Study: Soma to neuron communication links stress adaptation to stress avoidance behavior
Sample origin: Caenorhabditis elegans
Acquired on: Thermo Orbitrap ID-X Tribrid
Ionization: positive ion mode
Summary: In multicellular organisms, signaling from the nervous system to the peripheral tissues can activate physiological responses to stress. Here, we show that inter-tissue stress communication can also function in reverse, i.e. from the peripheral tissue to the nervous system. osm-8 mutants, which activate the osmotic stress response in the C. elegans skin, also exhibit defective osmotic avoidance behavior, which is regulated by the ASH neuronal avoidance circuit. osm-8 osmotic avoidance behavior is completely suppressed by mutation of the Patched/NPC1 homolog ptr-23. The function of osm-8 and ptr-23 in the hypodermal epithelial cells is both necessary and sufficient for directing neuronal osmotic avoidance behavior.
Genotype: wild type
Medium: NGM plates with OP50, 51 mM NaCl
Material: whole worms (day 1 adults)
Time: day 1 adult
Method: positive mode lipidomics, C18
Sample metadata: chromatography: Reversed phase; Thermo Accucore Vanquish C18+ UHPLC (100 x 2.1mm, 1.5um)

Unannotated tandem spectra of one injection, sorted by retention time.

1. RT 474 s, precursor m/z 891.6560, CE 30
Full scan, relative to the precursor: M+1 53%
masses = { 106.643, 113.723, 162.491, 184.073, 317.592, 359.137, 390.999 };
heights = { 288, 283, 292, 1000, 331, 364, 293 };

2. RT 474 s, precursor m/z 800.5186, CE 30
masses = { 146.982, 184.073, 617.452, 741.450 };
heights = { 306, 1000, 656, 129 };

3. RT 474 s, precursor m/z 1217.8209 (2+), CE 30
masses = { 184.073, 185.078, 211.530, 430.807, 463.536, 502.328, 503.335, 524.316, 621.496, 643.469, 644.475, 767.459, 768.462, 804.554, 805.558, 826.538, 827.539 };
heights = { 1000, 50, 27, 26, 29, 125, 39, 83, 37, 220, 90, 138, 84, 117, 48, 228, 106 };

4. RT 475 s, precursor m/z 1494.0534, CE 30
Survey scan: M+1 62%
masses = { 184.073, 247.800, 728.525, 766.540 };
heights = { 1000, 27, 52, 31 };

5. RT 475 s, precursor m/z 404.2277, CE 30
masses = { 84.870, 167.880, 271.033, 311.148, 345.273 };
heights = { 1000, 876, 945, 940, 959 };

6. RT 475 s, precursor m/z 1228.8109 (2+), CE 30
masses = { 184.072, 344.527, 470.440, 585.140, 621.494, 643.468, 644.471, 767.463, 768.463, 826.537, 827.536 };
heights = { 117, 88, 85, 89, 174, 1000, 466, 494, 318, 679, 355 };

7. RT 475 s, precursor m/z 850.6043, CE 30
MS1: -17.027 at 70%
masses = { 110.103, 136.947, 146.982, 184.073, 368.909, 573.325, 667.472 };
heights = { 149, 149, 183, 1000, 161, 169, 621 };

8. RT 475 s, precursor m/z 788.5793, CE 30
masses = { 86.096, 146.982, 184.073, 583.473, 605.454, 606.459, 729.447 };
heights = { 319, 793, 455, 176, 1000, 167, 248 };

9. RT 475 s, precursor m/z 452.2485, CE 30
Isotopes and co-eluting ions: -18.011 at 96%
masses = { 86.093, 140.820, 204.262, 271.724, 302.908 };
heights = { 831, 703, 796, 1000, 796 };

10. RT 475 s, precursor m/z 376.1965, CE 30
masses = { 56.667, 124.289, 258.810 };
heights = { 904, 969, 1000 };

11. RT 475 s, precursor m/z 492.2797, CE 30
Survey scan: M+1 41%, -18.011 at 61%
masses = { 55.900, 60.498, 72.370, 100.113, 139.954 };
heights = { 845, 946, 753, 1000, 750 };

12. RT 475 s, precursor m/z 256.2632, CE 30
masses = { 53.631, 57.039, 58.510, 70.472, 86.459, 96.597, 202.660, 256.263 };
heights = { 175, 186, 167, 161, 189, 189, 186, 1000 };

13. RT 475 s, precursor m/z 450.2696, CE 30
masses = { 55.316, 59.749, 250.068 };
heights = { 783, 807, 1000 };

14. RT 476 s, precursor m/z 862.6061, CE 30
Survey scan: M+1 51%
masses = { 125.000, 184.073, 185.077, 804.553 };
heights = { 19, 1000, 13, 49 };

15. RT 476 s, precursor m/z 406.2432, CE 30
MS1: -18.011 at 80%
masses = { 63.083, 94.759, 125.160, 150.488, 237.270 };
heights = { 955, 923, 1000, 981, 923 };

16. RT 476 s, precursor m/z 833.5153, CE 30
masses = { 103.855, 124.999, 134.078, 184.073, 185.076, 186.078, 241.967, 312.723, 502.330, 503.333, 524.311, 583.474 };
heights = { 19, 46, 15, 1000, 256, 90, 20, 16, 87, 22, 46, 21 };

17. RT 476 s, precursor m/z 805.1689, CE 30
masses = { 86.096, 125.000, 184.073, 185.076 };
heights = { 32, 18, 1000, 42 };

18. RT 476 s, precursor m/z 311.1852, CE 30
masses = { 86.453, 91.633, 113.289 };
heights = { 1000, 938, 912 };

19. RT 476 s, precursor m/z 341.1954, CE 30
masses = { 51.564, 51.905, 62.721, 67.846, 77.820, 82.881, 97.796, 176.400, 296.127 };
heights = { 940, 871, 1000, 876, 835, 837, 830, 845, 833 };

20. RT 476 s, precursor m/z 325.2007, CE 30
masses = { 87.636, 95.154, 97.065 };
heights = { 733, 1000, 903 };

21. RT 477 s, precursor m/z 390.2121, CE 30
masses = { 50.727, 96.497, 105.876, 149.023, 180.396, 202.448, 222.661, 339.787, 385.544 };
heights = { 208, 197, 237, 1000, 188, 198, 221, 198, 211 };

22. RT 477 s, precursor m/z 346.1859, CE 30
masses = { 73.049, 74.075, 213.165, 298.015 };
heights = { 943, 970, 906, 1000 };

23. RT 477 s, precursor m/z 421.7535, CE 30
masses = { 75.483, 88.670, 262.293, 341.177 };
heights = { 928, 924, 808, 1000 };

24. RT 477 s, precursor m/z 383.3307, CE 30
masses = { 57.989, 65.458, 99.953, 141.749, 225.533, 340.589, 383.331 };
heights = { 194, 194, 200, 213, 197, 260, 1000 };

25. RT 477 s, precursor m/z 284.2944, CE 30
masses = { 50.628, 61.762, 67.554, 69.510, 77.905, 95.779, 98.811, 202.432, 227.921, 272.662, 284.294 };
heights = { 441, 485, 437, 494, 545, 491, 554, 437, 525, 521, 1000 };

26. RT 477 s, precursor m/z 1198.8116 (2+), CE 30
masses = { 184.073, 461.153, 585.030, 643.475, 826.533 };
heights = { 1000, 123, 131, 194, 145 };

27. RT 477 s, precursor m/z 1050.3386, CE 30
masses = { 202.109, 638.452, 793.095, 793.304 };
heights = { 1000, 615, 587, 699 };

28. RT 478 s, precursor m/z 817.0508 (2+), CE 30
masses = { 170.057, 184.073, 185.076, 644.471 };
heights = { 11, 1000, 46, 16 };

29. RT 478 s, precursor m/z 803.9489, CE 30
masses = { 86.096, 125.000, 184.073 };
heights = { 30, 14, 1000 };

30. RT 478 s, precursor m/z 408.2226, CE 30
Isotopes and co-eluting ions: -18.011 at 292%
masses = { 65.057, 79.449, 90.432, 112.196, 112.445, 121.893, 133.212, 141.916 };
heights = { 1000, 817, 786, 960, 839, 894, 812, 872 };

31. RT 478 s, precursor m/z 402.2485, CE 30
masses = { 138.080, 169.104, 320.746, 361.085 };
heights = { 856, 1000, 912, 899 };

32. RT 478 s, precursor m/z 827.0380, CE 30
masses = { 91.054, 93.070, 95.085, 109.101, 117.070, 131.085, 146.982, 184.073, 337.273, 338.278, 465.237, 487.219, 621.486, 622.495, 643.469, 644.472, 767.461, 768.464 };
heights = { 18, 20, 25, 15, 19, 20, 815, 147, 67, 15, 28, 29, 95, 40, 1000, 468, 239, 122 };

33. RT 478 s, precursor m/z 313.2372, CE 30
masses = { 62.348, 87.435, 96.410, 99.429 };
heights = { 975, 960, 1000, 969 };

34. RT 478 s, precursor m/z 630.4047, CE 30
masses = { 80.431, 164.506, 171.291, 197.885, 306.180 };
heights = { 924, 930, 965, 958, 1000 };

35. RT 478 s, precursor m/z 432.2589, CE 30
masses = { 79.026, 125.061, 233.828, 276.948 };
heights = { 1000, 814, 898, 942 };

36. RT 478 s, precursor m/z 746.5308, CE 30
masses = { 142.105, 162.867, 184.074, 207.253, 293.165, 418.742, 491.585, 611.986 };
heights = { 707, 604, 1000, 638, 588, 656, 583, 756 };

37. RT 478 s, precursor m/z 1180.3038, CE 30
masses = { 138.133, 184.073, 207.906, 402.830, 1100.915 };
heights = { 311, 1000, 309, 321, 298 };

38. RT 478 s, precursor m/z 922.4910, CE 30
masses = { 125.000, 184.073, 185.077, 302.009, 502.332, 524.309 };
heights = { 52, 1000, 74, 57, 72, 54 };

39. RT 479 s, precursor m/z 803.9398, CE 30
masses = { 86.096, 124.999, 184.073 };
heights = { 27, 15, 1000 };

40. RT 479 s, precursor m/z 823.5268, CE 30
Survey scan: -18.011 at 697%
masses = { 86.096, 178.163, 184.073, 265.843, 295.218, 502.332, 503.333, 517.689, 524.315, 621.486 };
heights = { 203, 159, 1000, 180, 160, 456, 177, 171, 542, 194 };

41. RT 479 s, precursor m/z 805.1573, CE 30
masses = { 86.096, 125.000, 184.073, 185.076 };
heights = { 32, 19, 1000, 44 };

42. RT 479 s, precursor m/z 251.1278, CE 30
masses = { 52.086, 96.614, 120.510, 165.621, 166.321, 237.051 };
heights = { 1000, 938, 912, 974, 940, 988 };

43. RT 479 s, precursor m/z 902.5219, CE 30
masses = { 129.032, 138.611, 229.511, 275.688, 524.312, 902.521 };
heights = { 632, 618, 603, 626, 750, 1000 };

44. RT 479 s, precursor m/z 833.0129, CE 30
masses = { 87.100, 124.999, 184.073, 185.077, 186.077 };
heights = { 11, 25, 1000, 238, 98 };

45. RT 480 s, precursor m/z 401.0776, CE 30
masses = { 53.083, 108.458, 149.003, 151.511, 160.904 };
heights = { 801, 978, 1000, 840, 814 };

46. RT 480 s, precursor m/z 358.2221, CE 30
masses = { 60.303, 90.246, 90.752, 156.195 };
heights = { 981, 924, 1000, 985 };

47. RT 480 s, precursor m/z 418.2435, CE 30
masses = { 98.492, 229.523, 254.896, 326.590 };
heights = { 801, 939, 1000, 872 };

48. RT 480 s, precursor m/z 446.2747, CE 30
masses = { 68.256, 70.426, 226.090 };
heights = { 1000, 994, 914 };

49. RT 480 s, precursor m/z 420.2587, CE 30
masses = { 54.965, 60.939, 72.949, 82.984, 308.139 };
heights = { 857, 1000, 896, 854, 964 };

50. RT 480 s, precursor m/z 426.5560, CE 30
masses = { 51.612, 69.805, 82.844, 164.185, 244.404, 254.985, 317.509 };
heights = { 734, 787, 788, 810, 940, 738, 1000 };

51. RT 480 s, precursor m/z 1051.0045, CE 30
masses = { 138.989, 184.169, 202.109, 212.093, 216.125 };
heights = { 639, 941, 1000, 670, 811 };

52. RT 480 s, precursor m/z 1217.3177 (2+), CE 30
masses = { 184.073, 185.078, 255.327, 491.023, 502.333, 524.315, 525.319, 643.470, 644.473, 767.460, 768.475, 804.550, 805.567, 826.530, 827.535, 829.681, 1562.684, 2037.211 };
heights = { 1000, 39, 40, 42, 93, 116, 56, 289, 101, 141, 58, 111, 67, 201, 98, 38, 50, 49 };

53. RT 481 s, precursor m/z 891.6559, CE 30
masses = { 184.073, 194.195, 317.034, 428.067, 448.472 };
heights = { 1000, 433, 355, 420, 393 };

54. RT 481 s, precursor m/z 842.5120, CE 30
masses = { 98.049, 162.956, 184.073, 261.194, 315.020, 472.398, 783.438 };
heights = { 135, 540, 1000, 143, 134, 128, 163 };

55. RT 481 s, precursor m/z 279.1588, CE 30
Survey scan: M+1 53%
masses = { 69.812, 88.729, 134.691, 149.023, 168.259 };
heights = { 121, 113, 146, 1000, 132 };

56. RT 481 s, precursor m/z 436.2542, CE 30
masses = { 166.984, 324.912, 348.980, 395.351 };
heights = { 917, 908, 943, 1000 };

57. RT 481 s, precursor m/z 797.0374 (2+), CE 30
masses = { 184.073, 185.077, 308.330, 464.316, 606.458, 643.477, 766.536, 791.519, 1149.592, 1301.937 };
heights = { 1000, 59, 59, 56, 52, 70, 60, 64, 63, 52 };

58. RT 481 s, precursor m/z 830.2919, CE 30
masses = { 125.000, 184.073 };
heights = { 20, 1000 };

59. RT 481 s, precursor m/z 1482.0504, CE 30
masses = { 184.073, 185.077, 575.209, 716.523, 717.522, 766.543, 1300.501 };
heights = { 1000, 46, 29, 32, 31, 29, 27 };

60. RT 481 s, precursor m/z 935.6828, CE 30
masses = { 146.338, 148.275, 184.073, 226.231, 431.577 };
heights = { 160, 162, 1000, 160, 162 };
